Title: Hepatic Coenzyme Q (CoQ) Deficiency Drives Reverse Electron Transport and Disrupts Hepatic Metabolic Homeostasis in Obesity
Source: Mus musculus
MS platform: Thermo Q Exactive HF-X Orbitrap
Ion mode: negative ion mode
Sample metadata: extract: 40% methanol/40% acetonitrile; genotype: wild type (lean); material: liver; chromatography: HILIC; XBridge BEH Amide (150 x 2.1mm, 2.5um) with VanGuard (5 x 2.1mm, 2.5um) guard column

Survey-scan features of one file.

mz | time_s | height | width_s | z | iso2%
214.070 | 246 | 2.6e4 | 12 | - | -
137.036 | 246 | 2.5e4 | 5 | - | -
318.055 | 246 | 2.3e4 | 9 | - | -
328.069 | 246 | 2.2e4 | 9 | - | -
452.083 | 246 | 1.8e4 | 8 | - | -
103.957 | 248 | 1.5e5 | 44 | - | -
160.908 | 248 | 8.4e4 | 38 | - | -
181.917 | 248 | 6.2e4 | 36 | - | -
74.025 | 248 | 5.8e4 | 5 | - | -
273.886 | 248 | 5.6e4 | 40 | - | -
123.057 | 248 | 4.9e4 | 77 | - | -
159.887 | 248 | 4.2e4 | 40 | - | -
98.907 | 248 | 3.3e4 | 37 | - | -
188.046 | 248 | 3.1e4 | 11 | - | -
198.039 | 248 | 2.6e4 | 5 | - | -
182.940 | 248 | 2.5e4 | 42 | - | -
130.114 | 248 | 2.3e4 | 11 | - | -
192.879 | 248 | 2.3e4 | 29 | - | -
130.051 | 248 | 2.2e4 | 7 | - | -
227.986 | 248 | 1.9e4 | 7 | - | -
404.193 | 249 | 7.2e4 | 7 | - | -
182.922 | 249 | 5.3e4 | 29 | - | -
157.012 | 249 | 5.2e4 | 7 | - | -
172.907 | 249 | 2.7e4 | 5 | - | -
134.838 | 249 | 2.7e4 | 39 | - | -
180.943 | 250 | 5.0e4 | 14 | - | -
215.104 | 250 | 4.9e4 | 7 | - | -
159.030 | 250 | 2.9e4 | 5 | - | -
201.855 | 250 | 2.4e4 | 40 | - | -
144.030 | 250 | 2.0e4 | 8 | - | -
246.981 | 251 | 1.5e5 | 46 | 1 | -
141.048 | 251 | 4.7e4 | 25 | - | -
138.023 | 251 | 3.7e4 | 6 | - | -
195.906 | 251 | 3.7e4 | 53 | - | -
368.977 | 251 | 3.2e4 | 43 | - | -
221.105 | 251 | 2.0e4 | 45 | - | -
126.020 | 251 | 1.9e4 | 8 | - | -
176.984 | 253 | 1.0e5 | 49 | - | -
428.932 | 253 | 2.1e4 | 42 | - | -
98.972 | 254 | 1.6e5 | 5 | - | -
